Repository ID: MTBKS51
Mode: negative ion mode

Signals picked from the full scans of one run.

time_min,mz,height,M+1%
13.16,361.054,1.7e1,-
13.16,670.504,1.3e1,-
13.17,498.927,1.4e1,-
13.17,655.501,9.1e0,-
13.17,125.874,2.3e1,-
13.18,299.250,1.2e1,-
13.18,339.210,7.8e0,-
13.18,103.920,6.4e0,-
13.19,164.839,2.3e1,-
13.19,265.161,1.8e1,-
13.19,353.208,1.2e1,-
13.19,667.512,7.1e0,-
13.20,293.183,1.8e1,-
13.21,325.180,2.3e1,-
13.21,479.287,6.1e0,-
13.22,114.936,1.1e1,-
13.23,171.836,1.6e1,-
13.23,183.010,1.0e1,-
13.23,311.161,2.8e1,-
13.23,637.149,8.1e0,-
13.25,160.844,3.8e1,-
13.25,162.843,3.6e1,-
13.25,100.929,3.0e1,-
13.25,316.727,1.6e1,-
13.25,299.256,1.3e1,-
13.25,128.878,7.1e0,-
13.25,129.865,6.0e0,-
13.26,669.506,1.8e1,-
13.26,498.908,1.3e1,-
13.28,486.288,3.4e1,-
13.28,102.946,1.7e1,-
13.28,451.341,1.5e1,-
13.28,349.233,2.2e1,-
13.28,140.865,1.3e1,-
13.29,683.511,3.3e1,-
13.29,339.206,1.5e1,-
13.29,102.912,1.3e1,-
13.29,312.169,9.1e0,-
13.30,138.872,4.6e1,-
13.30,199.806,2.1e1,-
